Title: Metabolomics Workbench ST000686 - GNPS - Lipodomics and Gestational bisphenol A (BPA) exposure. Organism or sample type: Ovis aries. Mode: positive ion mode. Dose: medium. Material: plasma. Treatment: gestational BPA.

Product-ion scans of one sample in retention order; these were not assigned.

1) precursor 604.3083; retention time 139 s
146.9818 5
341.3045 10
487.2781 40
546.3533 100
604.3103 100

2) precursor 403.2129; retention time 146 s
321.2081 55
339.2204 14
343.1989 9
343.2180 2
362.2352 2
403.2124 100

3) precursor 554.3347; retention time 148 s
104.1073 20
105.1096 3
146.9810 3
162.9458 5
184.0706 4
185.0805 2
186.0793 2
203.0093 17
222.9640 2
262.0784 5
262.0916 2
321.0278 2
323.2227 2
343.3110 3
377.0913 6
402.0358 2
420.1826 2
445.2620 3
447.2174 4
451.2695 2
459.2160 6
489.2766 4
498.3406 6
502.7732 2
503.2417 9
506.2835 5
537.1976 11
554.3298 100

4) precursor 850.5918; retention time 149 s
465.2331 21
487.2776 15
546.3504 67
568.3326 8
850.5883 100

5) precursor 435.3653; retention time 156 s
89.0605 20
133.0857 30
149.0229 3
151.0979 6
165.0309 6
177.1092 13
183.0414 3
229.0017 11
239.1481 100
267.0433 4
371.1725 4
375.2326 5
375.2845 4
375.3245 6
393.2501 5
399.3200 5
403.3149 4
403.3570 4
417.3322 12
417.3736 4
418.3351 4
430.4222 7
435.3626 74

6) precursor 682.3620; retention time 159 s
337.0217 1
525.1761 3
581.2390 12
637.3018 23
680.1801 1
682.3602 100

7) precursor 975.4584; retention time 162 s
581.2413 14
582.2454 7
637.3043 100
638.3078 60
639.3108 7
654.3306 15
655.3330 8
659.2867 76
660.2901 44
661.2919 4
966.9465 6
975.4601 92

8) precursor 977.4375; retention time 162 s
659.2864 100
660.2899 21
977.4373 70

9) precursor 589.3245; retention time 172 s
59.0628 33
531.2794 1
589.3259 100

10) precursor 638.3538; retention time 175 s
100.1121 12
159.0797 4
337.0221 8
338.0279 4
393.0859 8
394.0895 6
469.1150 3
470.1199 5
525.1802 8
526.1824 27
539.2544 12
581.2436 13
582.2450 100
638.3589 83

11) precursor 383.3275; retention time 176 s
59.0628 1
81.0708 2
81.0754 1
109.1040 2
119.0846 2
123.1206 1
247.2403 2
254.9476 1
256.9557 4
256.9961 2
267.2338 1
284.2941 1
288.9302 3
301.1396 27
302.1431 1
319.2634 2
322.9886 2
323.2237 9
323.2509 3
323.2920 6
347.3291 1
351.2858 6
357.0099 1
365.1517 1
365.2353 1
365.3108 1
365.3379 11
383.3269 100

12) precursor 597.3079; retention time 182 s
59.0636 9
269.1331 5
403.2078 8
455.1341 54
460.0053 3
475.1260 3
511.2480 4
537.1707 5
537.2051 5
537.2388 9
537.2795 72
537.8660 3
561.2991 3
597.3097 100

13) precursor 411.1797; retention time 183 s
79.0573 4
97.1035 6
105.0683 5
125.0959 4
133.0641 100
135.0799 16
157.0995 8
171.1183 9
277.0959 11
329.2431 46
347.2990 14
351.1434 12
351.2868 9
361.3019 9
379.3169 22
411.1811 77

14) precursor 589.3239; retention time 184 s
59.0620 41
309.2044 6
589.3259 100

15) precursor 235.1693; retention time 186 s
57.0715 7
81.0745 1
101.0647 1
118.1215 1
174.0825 1
179.1049 15
179.1190 2
205.0998 10
219.1267 5
220.1246 10
235.1666 100

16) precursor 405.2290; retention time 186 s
323.2248 32
326.8860 2
341.2356 11
345.2130 7
359.2436 2
364.2487 2
387.3437 1
405.2264 100

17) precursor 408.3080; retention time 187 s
81.0188 14
94.0263 4
136.0703 3
149.0220 3
150.0875 4
164.1022 6
178.1198 8
192.1331 5
195.1217 13
206.1490 8
220.1648 8
221.1740 62
222.1820 7
236.1595 3
248.1612 5
250.1759 100
266.1707 40
307.2465 6
325.2581 4
362.3000 23
391.3406 10
406.2912 20
408.3075 86

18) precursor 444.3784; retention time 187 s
59.0625 4
310.2119 7
323.2239 35
324.2271 100
341.2352 10
342.2374 37
360.2493 4
384.2494 13
384.2838 6
444.3720 8

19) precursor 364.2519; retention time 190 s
255.2577 6
323.2247 100
327.2919 3
329.2948 39
341.2346 37
347.3073 24
359.2467 3
364.2524 6

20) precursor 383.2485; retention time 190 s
323.2249 100
341.2355 32
359.2463 3
383.2531 32

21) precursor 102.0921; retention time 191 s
58.0668 3
60.0466 100
60.0833 29
102.0917 69

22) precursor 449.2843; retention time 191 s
104.9928 9
315.2245 9
323.2227 5
367.2790 100
389.2600 24
407.2681 4
449.2823 23

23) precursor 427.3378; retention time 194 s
59.0616 1
82.9471 4
101.1220 1
111.0446 1
129.0555 2
139.1085 1
157.0363 3
175.0456 2
183.0595 2
307.2467 19
315.2557 2
324.2194 3
324.3283 3
325.2213 2
325.2547 7
326.2164 2
343.2664 2
345.2242 2
345.2753 1
367.2466 1
367.2696 4
367.3034 6
371.1920 5
377.2971 3
385.3304 4
386.2340 1
386.2632 2
427.3378 100

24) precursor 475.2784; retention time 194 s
148.9983 3
197.0799 1
251.0467 8
295.1917 2
307.1067 8
327.2899 6
363.1711 10
363.1868 1
415.2643 11
419.2320 9
440.3335 1
440.3513 1
473.7522 1
475.2790 100

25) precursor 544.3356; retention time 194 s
100.1126 1
104.1078 7
184.0736 3
227.0827 3
309.2070 4
323.2213 6
339.2831 4
424.3054 2
485.2655 29
485.3034 7
509.2340 6
509.4154 16
509.4580 1
527.4367 1
544.3396 100

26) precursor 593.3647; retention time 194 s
83.0498 1
251.0460 2
307.1119 7
363.1710 16
419.2334 10
447.3131 2
475.2943 10
487.2852 1
575.4635 2
593.3630 100

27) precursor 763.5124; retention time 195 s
184.0760 4
307.2447 2
309.2074 12
327.2197 11
367.2853 7
383.2483 15
401.2518 5
401.2607 5
419.2220 10
635.4940 8
653.4840 7
653.5061 7
690.4523 5
703.4404 5
705.4658 11
727.5326 22
727.5609 2
763.5165 100

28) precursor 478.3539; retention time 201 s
88.0765 64
88.1129 83
167.9943 3
283.2635 5
478.3528 100

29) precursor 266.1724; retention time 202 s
93.0702 2
103.0042 4
122.0307 8
149.0224 46
150.0260 46
192.0719 8
266.1703 100

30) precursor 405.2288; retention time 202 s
149.0220 16
198.9017 1
282.0534 7
323.2277 9
341.2338 3
345.2111 6
373.2823 2
388.2408 2
405.2268 100

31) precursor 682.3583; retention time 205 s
353.1869 6
525.2142 3
531.2686 3
581.2757 13
637.3006 4
637.3404 56
665.3395 3
682.3630 100

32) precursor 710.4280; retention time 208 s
74.0974 11
581.2708 2
590.6985 1
614.7572 1
637.3153 1
637.3427 6
708.1484 1
710.4278 100

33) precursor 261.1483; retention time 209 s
54.9887 5
98.9759 100
99.9782 30
116.9986 4
128.9586 4
140.0009 38
140.9620 7
141.0035 25
141.0408 4
158.9973 26
159.0330 8
160.0013 11
160.0357 25
178.0450 12
200.0575 5
201.0612 13
220.0934 4
226.1435 7
244.1990 10

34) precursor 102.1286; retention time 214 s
58.0673 4
58.0752 2
60.0464 52
60.0827 34
74.0986 2
102.1285 100

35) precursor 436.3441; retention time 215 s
57.0710 7
59.0610 4
71.0876 5
113.1334 4
133.0856 5
149.0216 93
167.0323 17
279.1588 12
391.2831 45
436.3403 100

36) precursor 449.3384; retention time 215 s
59.0618 100
97.0684 6
389.2558 9
407.2561 6
417.3344 16
431.2985 10

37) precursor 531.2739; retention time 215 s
119.0844 58
133.0639 15
235.1463 5
243.0989 2
307.1164 5
397.2019 10
411.1750 6
531.2726 100

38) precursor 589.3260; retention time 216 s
59.0618 19
59.0795 3
337.2552 4
426.3308 2
554.3410 5
571.4339 2
571.4797 7
589.3237 100

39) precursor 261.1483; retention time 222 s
71.9533 5
98.9771 100
99.9808 24
140.0022 20
141.0075 24
158.9973 20
159.0359 67
160.0334 32
177.0402 12
200.0577 4
220.0901 5

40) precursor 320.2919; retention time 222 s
88.1125 2
320.2915 100

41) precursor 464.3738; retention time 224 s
74.0977 45
171.1382 7
181.0231 12
382.2966 10
404.3564 3
422.2765 6
423.3196 20
447.1204 4
447.2848 100
447.3801 4
464.3771 60

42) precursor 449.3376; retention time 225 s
59.0617 100
417.3631 8

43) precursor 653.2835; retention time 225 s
329.0966 3
352.9998 2
355.1853 2
409.0661 2
485.0954 2
541.1535 15
580.2614 2
593.1743 1
597.2159 27
597.3007 3
636.3261 10
651.1925 1
653.2784 100

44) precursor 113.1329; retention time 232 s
55.0257 19
55.0582 19
57.0754 19
70.0714 85
77.0405 90
79.0536 91
85.0598 24
96.0791 100

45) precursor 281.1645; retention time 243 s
121.0267 5
122.0328 7
123.0340 4
149.0223 57
150.0257 79
151.0275 100
161.0337 4
205.0855 5
206.0870 6
207.0901 14
281.1653 11

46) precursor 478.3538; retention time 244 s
88.0760 35
88.1127 100
478.3526 33

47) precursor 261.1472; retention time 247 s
54.9878 5
98.9755 100
99.9773 16
116.9851 3
140.0002 41
141.0067 52
141.0393 4
149.0217 4
158.9984 12
159.0300 22
160.0331 24
178.0089 13
200.0541 27
200.9722 9
220.0883 5

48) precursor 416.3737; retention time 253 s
88.0770 3
88.1134 16
119.0887 16
120.0871 8
129.0590 4
184.0740 2
283.2597 13
297.2773 3
356.8280 6
367.3158 3
399.3437 7
416.3783 100

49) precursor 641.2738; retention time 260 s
59.0664 1
462.7896 1
523.0409 1
555.1271 1
579.7974 1
581.2596 1
623.5154 1
624.5011 1
639.2281 1
641.2758 100

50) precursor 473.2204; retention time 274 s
147.0191 12
147.1154 4
165.0291 5
210.9899 3
229.0015 5
305.0317 5
361.0952 10
361.1907 5
417.1572 100
417.2551 3
473.2196 48

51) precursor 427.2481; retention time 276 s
88.0774 1
88.1122 1
157.0847 1
164.9826 10
178.9995 17
180.9801 5
185.1193 2
194.9948 4
197.0193 1
247.0611 9
261.0762 3
262.9915 2
263.0556 2
267.2681 1
329.1406 4
340.3639 1
345.1697 3
427.2497 100
